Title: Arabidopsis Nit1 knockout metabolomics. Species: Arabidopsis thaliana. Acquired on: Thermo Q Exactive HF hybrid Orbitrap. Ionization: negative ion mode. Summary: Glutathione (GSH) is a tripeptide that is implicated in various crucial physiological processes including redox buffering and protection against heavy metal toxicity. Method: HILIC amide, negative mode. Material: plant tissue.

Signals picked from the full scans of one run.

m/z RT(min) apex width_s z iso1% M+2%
195.962 8.12 3.3e5 8 - - -
375.060 8.12 3.1e5 3 - - -
253.039 8.12 3.0e5 7 - - -
252.026 8.12 2.8e5 4 - - -
99.008 8.12 2.7e5 12 - - -
356.953 8.12 2.7e5 4 - - -
119.053 8.13 2.6e6 2 - - -
295.104 8.13 2.2e6 3 1 16 -
184.025 8.13 1.4e6 8 1 9 -
133.008 8.13 8.0e5 7 - - -
285.086 8.13 7.7e5 3 - - -
163.024 8.13 7.7e5 5 - - -
239.059 8.13 6.9e5 4 - - -
389.130 8.13 5.7e5 4 1 10 -
204.087 8.13 5.1e5 3 - - -
407.096 8.13 4.1e5 5 1 15 -
250.039 8.13 3.7e5 5 1 18 -
186.038 8.13 2.8e5 7 - - -
133.019 8.13 1.2e6 4 - - -
347.039 8.13 9.7e5 5 1 5 -
320.054 8.13 9.6e5 3 - - -
133.007 8.13 9.1e5 4 - - -
72.992 8.13 7.4e5 4 - - -
305.045 8.13 7.3e5 6 - - -
230.043 8.13 6.8e5 3 - - -
156.029 8.13 6.5e5 8 - - -
271.010 8.13 6.0e5 4 - - -
375.115 8.13 5.8e5 4 - - -
72.008 8.13 5.5e5 3 - - -
167.044 8.13 5.5e5 4 - - -
259.091 8.13 4.9e5 3 - - -
289.021 8.13 4.8e5 3 - - -
269.070 8.13 4.6e5 7 - - -
192.023 8.13 4.6e5 5 - - -
345.104 8.13 4.6e5 4 - - -
189.004 8.13 3.3e5 3 - - -
75.007 8.13 3.2e5 6 - - -
291.036 8.13 3.2e5 8 - - -
209.123 8.13 3.1e5 4 - - -
207.014 8.13 3.0e5 2 - - -
88.987 8.13 2.7e5 4 - - -
237.062 8.13 2.7e5 5 - - -
74.023 8.14 4.3e6 3 - - -
89.023 8.14 1.5e6 7 - - -
160.061 8.14 1.4e6 3 - - -
101.023 8.14 1.3e6 4 - - -
131.034 8.14 1.3e6 4 - - -
395.120 8.14 6.0e5 3 1 23 -
204.051 8.14 5.6e5 2 - - -
351.130 8.14 3.9e5 3 - - -
236.049 8.14 3.9e5 5 - - -
160.024 8.15 3.2e6 3 1 6 -
91.002 8.15 1.8e6 4 - - -
370.099 8.15 1.6e6 3 1 16 -
321.058 8.15 1.5e6 2 1 10 -
215.023 8.15 1.2e6 4 - - -
132.985 8.15 1.1e6 5 1 4 -
272.018 8.15 7.7e5 3 - - -
304.034 8.15 6.8e5 2 - - -
326.073 8.15 5.8e5 3 - - -
340.089 8.15 5.7e5 3 - - -
85.028 8.15 2.7e5 4 - - -
203.103 8.16 3.8e5 3 - - -
110.984 8.16 3.5e6 4 - - -
101.023 8.16 2.8e6 1 1 5 -
205.035 8.16 1.2e6 2 - - -
286.057 8.16 7.0e5 2 - - -
319.031 8.16 5.8e5 5 1 11 -
243.062 8.17 2.0e6 5 1 8 -
94.980 8.17 1.1e6 1 - - -
140.965 8.17 3.0e5 2 - - -
377.049 8.17 2.7e5 3 - - -
101.023 8.19 1.5e6 3 - - -
265.057 8.20 3.8e5 3 - - -
217.992 8.20 3.4e5 6 - - -
245.030 8.21 1.3e6 3 1 11 -
132.066 8.22 3.3e6 2 1 5 -
166.017 8.22 2.3e6 3 1 4 4
231.099 8.22 1.6e6 4 1 11 -
124.006 8.22 3.1e6 2 - - -
91.002 8.22 2.1e6 4 - - -
312.095 8.23 2.0e6 5 1 12 -
344.040 8.23 5.8e5 2 1 14 -
159.077 8.23 2.9e5 4 - - -
160.061 8.24 2.9e6 3 1 7 -
188.056 8.24 2.5e6 4 1 8 -
204.051 8.24 5.8e5 3 - - -
224.077 8.24 5.2e5 5 1 9 -
232.046 8.24 4.0e5 3 - - -
128.034 8.25 2.2e6 9 - - -
131.034 8.25 1.4e6 5 - - -
300.073 8.25 9.0e5 3 - - -
101.023 8.25 8.2e5 3 - - -
256.083 8.25 5.9e5 3 - - -
271.069 8.25 5.1e5 3 - - -
237.007 8.25 4.8e5 10 - - -
460.093 8.25 3.2e5 2 1 19 -
122.024 8.25 3.0e5 3 - - -
91.002 8.26 2.0e6 4 - - -
353.037 8.26 9.3e5 9 - - -
308.992 8.26 2.9e5 2 - - -
331.089 8.26 2.7e5 5 - - -
220.046 8.26 6.4e5 3 - - -
339.094 8.26 4.1e5 3 - - -
255.055 8.27 4.0e6 4 1 9 4
163.060 8.27 2.4e6 3 1 7 -
174.040 8.27 1.3e6 3 - - -
402.089 8.27 1.1e6 2 1 13 -
146.965 8.27 8.8e5 3 - - -
112.985 8.27 6.2e5 15 - - -
105.018 8.27 6.0e5 4 - - -
265.039 8.27 5.6e5 4 - - -
154.998 8.27 5.3e5 3 - - -
291.047 8.27 5.0e5 5 - - -
414.105 8.27 4.7e5 2 - - -
236.089 8.27 4.4e5 2 - - -
75.007 8.27 3.8e5 4 - - -
241.081 8.27 3.6e5 2 - - -
375.091 8.27 3.4e5 5 - - -
239.059 8.27 3.3e5 3 - - -
219.062 8.27 3.3e5 2 - - -
158.045 8.27 3.3e5 4 - - -
74.023 8.28 4.0e6 2 - - -
207.051 8.28 2.8e6 4 1 12 8
193.035 8.28 2.3e6 4 1 8 -
71.013 8.28 1.8e6 5 - - -
290.089 8.28 1.4e6 4 1 13 -
175.024 8.28 1.3e6 4 1 6 -
237.044 8.28 1.2e6 3 1 11 -
321.083 8.28 1.0e6 7 - - -
72.992 8.28 7.1e5 4 - - -
103.003 8.28 7.0e5 4 - - -
254.016 8.28 6.5e5 3 - - -
245.078 8.28 6.1e5 2 - - -
87.008 8.28 6.0e5 5 - - -
233.024 8.28 5.6e5 2 - - -
376.110 8.28 4.8e5 2 - - -
335.026 8.28 4.8e5 5 - - -
374.094 8.28 4.8e5 2 - - -
221.049 8.28 3.2e5 3 - - -
302.073 8.28 3.0e5 3 - - -
175.061 8.28 2.9e5 6 - - -
328.053 8.28 2.8e5 2 - - -
131.082 8.28 2.8e5 2 - - -
131.034 8.29 1.9e6 4 - - -
89.023 8.29 1.9e6 4 1 4 -
232.931 8.29 6.2e5 10 - - -
219.051 8.29 4.0e5 3 - - -
220.065 8.29 3.4e5 2 - - -
307.067 8.29 3.4e5 2 - - -
133.435 8.29 2.8e5 3 - - -
515.210 8.29 2.0e6 3 1 20 -
187.941 8.29 1.8e6 11 - - -
245.114 8.29 7.4e5 3 - - -
229.937 8.29 3.7e5 10 - - -
453.102 8.30 2.6e6 3 1 15 30
654.213 8.30 3.8e5 2 - - -
562.182 8.30 3.0e5 3 - - -
535.153 8.30 3.0e5 2 - - -
533.137 8.31 2.1e6 4 1 19 -
515.162 8.31 1.2e6 2 1 20 -
577.163 8.31 8.7e5 4 1 26 -
607.175 8.31 6.3e5 3 - - -
513.146 8.31 5.1e5 2 1 17 -
544.153 8.31 3.1e5 4 - - -
491.162 8.31 4.0e6 3 1 18 -
521.173 8.31 3.6e6 3 1 18 -
477.149 8.31 2.5e6 3 1 17 -
96.778 8.31 2.3e6 3 - - -
281.088 8.31 1.5e6 2 - - -
96.780 8.31 1.3e6 2 - - -
549.168 8.31 1.3e6 4 1 27 -
460.168 8.31 1.1e6 3 1 17 -
663.201 8.31 1.1e6 4 1 32 -
101.026 8.31 9.6e5 3 - - -
61.986 8.31 9.6e5 3 - - -
623.205 8.31 9.0e5 2 1 27 -
505.178 8.31 8.7e5 2 - - -
85.277 8.31 8.4e5 2 - - -
729.232 8.31 6.8e5 2 1 28 -
431.104 8.31 6.3e5 4 - - -
101.028 8.31 5.0e5 3 - - -
85.279 8.31 4.5e5 2 - - -
75.914 8.31 4.2e5 2 - - -
97.029 8.31 3.4e5 2 - - -
471.076 8.31 3.3e5 3 - - -
415.110 8.31 3.2e5 3 - - -
289.057 8.31 3.1e5 2 - - -
91.002 8.32 1.8e6 2 - - -
261.073 8.32 3.8e5 3 - - -
89.023 8.33 8.7e5 3 - - -
160.061 8.34 2.7e6 2 1 8 -
502.179 8.34 1.3e6 2 1 17 -
311.099 8.34 1.1e6 4 1 13 -
128.034 8.35 1.7e6 2 - - -
345.083 8.36 1.7e6 2 1 16 -
192.069 8.36 6.2e5 2 - - -
588.156 8.36 6.0e5 4 1 23 -
731.191 8.36 5.3e5 2 - - -
389.073 8.36 3.8e5 2 - - -
219.014 8.36 3.0e5 3 - - -
174.040 8.38 2.8e6 2 1 8 -
226.039 8.38 1.1e6 3 1 6 -
447.136 8.38 5.2e5 4 1 18 -
460.093 8.38 4.8e5 2 1 16 -
538.179 8.38 4.6e5 2 1 20 -
218.030 8.38 4.3e5 2 - - -
313.114 8.39 3.8e6 3 1 14 2
376.110 8.39 3.1e6 4 1 12 4
359.120 8.39 2.9e6 3 1 12 4
479.162 8.39 4.3e5 5 1 29 -
91.002 8.40 2.2e6 14 - - -
101.024 8.40 5.9e5 2 - - -
217.035 8.40 2.8e5 3 - - -
531.205 8.41 2.1e6 3 1 21 4
171.077 8.41 4.6e5 4 - - -
381.104 8.41 4.4e5 5 1 12 -
503.210 8.41 4.4e5 3 - - -
274.066 8.41 3.8e5 3 - - -
219.051 8.41 2.8e5 5 - - -
337.114 8.41 5.6e5 4 1 11 -
101.023 8.43 7.4e5 2 - - -
164.038 8.43 5.7e5 3 - - -
146.965 8.43 3.0e5 5 - - -
579.180 8.44 6.0e5 2 1 23 -
300.057 8.44 6.9e5 2 - - -
230.039 8.44 4.4e5 2 - - -
374.095 8.44 2.9e5 2 - - -
587.161 8.45 3.2e6 2 1 23 5
237.044 8.45 1.3e6 3 - - -
132.985 8.45 1.2e6 2 - - -
203.103 8.45 1.0e6 3 - - -
193.035 8.45 9.7e5 3 - - -
204.051 8.45 8.6e5 3 - - -
419.131 8.45 7.4e5 2 - - -
241.047 8.45 6.7e5 7 - - -
117.018 8.45 6.5e5 2 - - -
190.072 8.45 5.0e5 3 - - -
75.007 8.45 4.3e5 2 - - -
247.094 8.45 4.2e5 4 - - -
364.089 8.45 3.8e5 5 - - -
292.068 8.45 3.4e5 4 - - -
487.179 8.46 4.3e6 3 1 18 5
459.184 8.46 1.4e6 3 1 18 -
133.019 8.46 1.1e6 3 - - -
559.166 8.46 5.6e5 2 - - -
457.168 8.46 5.4e5 2 - - -
319.091 8.46 5.4e5 3 - - -
164.071 8.46 5.1e5 3 - - -
329.087 8.46 4.7e5 3 - - -
213.049 8.46 4.7e5 5 - - -
335.063 8.46 3.3e5 6 - - -
158.045 8.46 2.9e5 2 - - -
135.029 8.47 3.7e6 4 - - -
242.080 8.47 2.2e6 4 - - -
61.260 8.47 1.7e6 3 - - -
89.023 8.47 1.5e6 12 - - -
132.986 8.47 1.1e6 2 - - -
61.261 8.47 9.6e5 3 - - -
491.095 8.47 9.5e5 2 - - -
147.218 8.47 8.2e5 4 - - -
152.995 8.47 5.5e5 3 - - -
133.039 8.47 4.8e5 6 - - -
171.005 8.47 3.9e5 3 - - -
133.004 8.47 3.0e5 3 - - -
71.012 8.47 1.5e6 5 - - -
101.071 8.47 1.5e6 3 - - -
133.041 8.47 1.2e6 4 - - -
133.017 8.47 1.0e6 4 - - -
78.958 8.47 8.3e5 2 - - -
502.147 8.47 8.0e5 3 - - -
142.949 8.47 7.4e5 2 - - -
72.992 8.47 6.2e5 3 - - -
659.268 8.47 4.1e5 2 - - -
194.049 8.47 4.0e5 1 - - -
208.057 8.47 3.9e5 3 - - -
109.040 8.48 2.1e6 3 - - -
125.035 8.48 1.0e6 3 - - -
142.951 8.48 7.5e5 4 - - -
149.086 8.48 5.1e5 3 - - -
84.044 8.49 7.2e5 4 - - -
145.542 8.49 6.7e5 4 - - -
116.034 8.49 2.8e6 3 - - -
74.023 8.49 1.8e6 3 - - -
144.581 8.49 7.0e5 4 - - -
98.024 8.50 1.4e6 3 - - -
532.153 8.50 3.9e5 2 - - -
381.079 8.51 2.0e6 2 - - -
436.087 8.51 9.6e5 3 - - -
245.034 8.52 2.7e6 3 - - -
72.008 8.52 2.4e6 1 - - -
84.269 8.52 1.1e6 3 - - -
231.062 8.52 8.0e5 3 - - -
84.271 8.52 5.5e5 3 - - -
346.042 8.52 3.0e5 3 - - -
432.150 8.52 1.4e6 3 1 19 -
232.979 8.52 1.2e6 3 - - -
105.037 8.52 6.8e5 1 - - -
608.206 8.52 3.8e5 3 - - -
421.098 8.53 3.3e6 3 1 14 -
115.014 8.53 3.0e6 2 - - -
366.091 8.53 2.9e6 3 - - -
116.034 8.53 1.3e6 2 - - -
225.004 8.53 7.2e5 3 - - -
145.013 8.53 7.0e5 5 - - -
184.025 8.53 6.5e5 3 - - -
389.058 8.53 4.9e5 4 - - -
227.023 8.53 4.1e5 3 - - -
343.995 8.53 4.0e5 4 - - -
489.169 8.53 3.6e5 2 - - -
407.117 8.53 3.4e5 2 - - -
356.084 8.53 3.2e5 4 - - -
119.034 8.53 3.1e5 5 - - -
261.025 8.53 3.0e5 5 - - -
274.057 8.53 3.0e5 2 - - -
309.069 8.53 2.8e5 2 - - -
158.020 8.54 1.8e6 3 - - -
373.084 8.54 1.6e6 5 - - -
341.095 8.54 1.5e6 3 - - -
176.044 8.54 1.3e6 3 - - -
291.070 8.54 8.5e5 2 - - -
87.775 8.54 7.4e5 2 - - -
133.037 8.54 7.0e5 3 - - -
367.075 8.54 6.5e5 2 - - -
209.030 8.54 5.4e5 5 - - -
75.007 8.54 4.0e5 2 - - -
87.777 8.54 3.5e5 2 - - -
274.973 8.54 3.3e5 3 - - -
90.031 8.54 2.8e5 2 - - -
462.041 8.54 5.0e5 2 - - -
213.078 8.54 4.1e5 9 - - -
276.045 8.54 3.8e5 5 - - -
383.105 8.54 2.8e5 3 - - -
131.034 8.55 1.5e6 2 - - -
385.122 8.55 1.2e6 3 - - -
204.051 8.55 7.5e5 4 - - -
132.986 8.55 7.2e5 11 - - -
276.036 8.55 6.2e5 4 - - -
361.139 8.55 5.3e5 3 - - -
345.046 8.55 5.2e5 4 - - -
165.003 8.55 3.5e5 6 - - -
214.986 8.55 3.3e5 5 - - -
273.025 8.55 2.9e5 5 - - -
367.052 8.55 2.8e5 5 - - -
291.036 8.56 4.9e5 5 - - -
234.025 8.56 4.6e5 5 - - -
248.078 8.56 3.6e5 5 - - -
218.067 8.56 3.4e5 3 - - -
238.043 8.56 1.4e6 4 - - -
131.045 8.56 9.7e5 1 - - -
319.031 8.56 9.2e5 5 - - -
168.990 8.56 6.0e5 4 - - -
197.990 8.56 5.8e5 2 - - -
446.152 8.56 5.4e5 4 - - -
217.083 8.56 4.7e5 3 - - -
85.028 8.56 4.2e5 3 - - -
281.088 8.56 3.6e5 2 - - -
400.111 8.56 3.4e5 5 - - -
376.110 8.56 3.3e5 2 - - -
302.072 8.56 2.8e5 3 - - -
221.030 8.57 2.9e6 5 1 10 15
163.024 8.57 2.5e6 8 - - -
517.164 8.57 1.5e6 5 1 16 -
133.019 8.57 7.9e5 10 - - -
233.030 8.57 7.2e5 5 - - -
455.098 8.57 4.3e5 4 - - -
284.041 8.57 4.1e5 3 - - -
222.070 8.57 3.9e5 2 - - -
390.099 8.57 3.9e5 2 - - -
344.110 8.57 3.7e5 2 - - -
343.099 8.57 3.4e5 2 - - -
244.963 8.57 3.4e5 2 - - -
353.037 8.57 3.2e5 5 - - -
197.055 8.57 3.0e5 3 - - -
113.023 8.57 3.0e5 3 - - -
507.157 8.57 2.9e5 2 - - -
182.996 8.58 2.7e6 3 - - -
235.046 8.58 1.7e6 5 - - -
241.047 8.58 1.4e6 5 - - -
404.105 8.58 1.1e6 3 - - -
133.007 8.58 9.1e5 4 - - -
265.057 8.58 8.6e5 4 - - -
150.048 8.58 5.4e5 2 - - -
118.997 8.58 5.4e5 5 - - -
419.047 8.58 4.8e5 5 - - -
103.003 8.58 4.5e5 5 - - -
331.088 8.58 4.2e5 2 - - -
127.003 8.58 3.4e5 2 - - -
219.051 8.58 3.4e5 3 - - -
254.016 8.58 3.2e5 2 - - -
332.084 8.58 8.2e5 2 - - -
254.982 8.58 7.6e5 2 - - -
260.025 8.58 3.5e5 2 - - -
445.143 8.58 3.1e5 2 - - -
233.078 8.58 3.0e5 5 - - -
95.024 8.59 1.7e6 1 - - -
329.083 8.59 8.6e5 3 - - -
269.088 8.59 3.4e5 3 - - -
148.061 8.60 1.1e6 4 - - -
401.142 8.60 7.6e5 3 - - -
